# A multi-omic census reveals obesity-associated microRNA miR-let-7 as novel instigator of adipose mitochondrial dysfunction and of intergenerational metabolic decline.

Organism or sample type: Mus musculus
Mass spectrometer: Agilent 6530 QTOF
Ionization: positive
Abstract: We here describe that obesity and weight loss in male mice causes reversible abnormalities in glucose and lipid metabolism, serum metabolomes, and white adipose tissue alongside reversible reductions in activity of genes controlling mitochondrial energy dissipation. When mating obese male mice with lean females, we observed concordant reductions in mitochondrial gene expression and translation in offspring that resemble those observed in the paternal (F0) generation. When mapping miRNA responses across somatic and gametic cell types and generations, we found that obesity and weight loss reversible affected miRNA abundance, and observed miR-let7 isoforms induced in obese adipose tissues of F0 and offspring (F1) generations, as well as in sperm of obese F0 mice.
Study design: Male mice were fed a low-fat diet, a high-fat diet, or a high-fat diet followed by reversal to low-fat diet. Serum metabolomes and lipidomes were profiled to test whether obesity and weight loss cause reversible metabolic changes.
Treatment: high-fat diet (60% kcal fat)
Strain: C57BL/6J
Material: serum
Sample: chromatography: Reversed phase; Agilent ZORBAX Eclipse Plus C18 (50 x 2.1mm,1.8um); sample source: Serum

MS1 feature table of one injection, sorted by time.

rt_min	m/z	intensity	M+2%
9.48	915.414	1.4e3	-
9.48	997.692	1.0e3	-
9.49	147.979	1.5e3	-
9.49	140.069	9.8e2	-
9.49	147.080	9.5e2	-
9.49	59.062	9.4e2	-
9.49	391.287	8.0e2	-
9.50	178.123	1.5e3	-
9.50	227.127	1.3e3	-
9.50	279.653	7.2e2	-
9.50	306.894	1.1e3	-
9.50	239.151	7.0e2	-
9.51	70.992	2.0e3	-
9.51	280.147	1.2e3	-
9.51	114.955	8.2e2	-
9.51	100.959	3.4e3	-
9.51	111.020	3.0e3	-
9.51	275.163	2.0e3	-
9.51	147.952	1.7e3	-
9.51	126.962	1.4e3	-
9.51	346.133	1.1e3	-
9.51	127.973	7.8e2	-
9.51	102.960	7.7e2	-
9.52	279.149	2.7e3	-
9.52	60.045	2.0e3	-
9.52	92.504	1.9e3	-
9.52	112.019	1.8e3	-
9.52	92.006	1.5e3	-
9.52	217.108	1.4e3	-
9.52	521.243	1.3e3	-
9.52	190.981	1.1e3	-
9.52	138.978	9.7e2	-
9.52	397.234	8.7e2	-
9.52	187.127	8.5e2	-
9.52	85.942	1.6e3	-
9.52	147.981	1.3e3	-
9.52	190.978	1.2e3	-
9.52	86.949	9.4e2	-
9.52	87.936	7.4e2	-
9.53	69.995	3.8e3	-
9.53	124.964	3.0e3	-
9.53	70.993	2.0e3	-
9.54	91.008	3.1e3	-
9.54	458.276	2.4e3	-
9.54	211.947	1.1e3	-
9.54	124.087	9.3e2	-
9.54	318.854	7.6e2	-
9.54	279.655	7.4e2	-
9.54	352.339	8.1e2	-
9.55	295.882	1.1e3	-
9.55	252.861	1.1e3	-
9.55	250.862	1.4e3	-
9.55	521.241	1.1e3	-
9.56	459.273	1.3e3	-
9.56	250.867	1.1e3	-
9.56	128.019	7.9e2	-
9.56	421.848	7.7e2	-
9.56	873.622	7.1e2	-
9.56	291.890	4.1e3	79
9.56	332.916	1.3e3	-
9.56	257.939	1.0e3	-
9.56	169.045	8.7e2	-
9.57	223.989	3.1e3	-
9.57	151.035	2.9e3	-
9.57	503.268	1.2e3	-
9.57	147.079	7.8e2	-
9.57	273.917	3.4e3	-
9.57	185.137	1.1e3	-
9.57	144.056	1.0e3	-
9.57	334.913	1.0e3	-
9.58	234.887	9.4e2	-
9.58	249.651	8.8e2	-
9.58	274.908	8.6e2	-
9.58	152.948	8.3e2	-
9.58	114.959	7.6e2	-
9.58	147.111	7.0e2	-
9.58	314.944	7.6e2	-
9.59	110.011	3.1e3	-
9.59	232.890	1.6e3	-
9.59	173.078	1.0e3	-
9.60	275.911	1.4e3	-
9.60	82.023	9.3e2	-
9.60	128.016	7.2e2	-
9.60	61.008	4.4e3	-
9.60	255.943	1.7e3	-
9.60	214.918	1.7e3	-
9.60	126.985	1.4e3	-
9.60	149.983	8.6e2	-
9.60	248.863	7.1e2	-
9.61	459.272	8.3e2	-
9.61	289.890	2.6e3	-
9.61	129.981	8.1e2	-
9.62	133.971	1.3e3	-
9.62	248.867	9.1e2	-
9.63	140.962	3.4e3	-
9.63	298.878	8.5e2	-
9.63	419.848	7.8e2	-
9.63	168.015	7.2e2	-
9.63	230.890	3.2e3	-
9.63	223.991	2.2e3	-
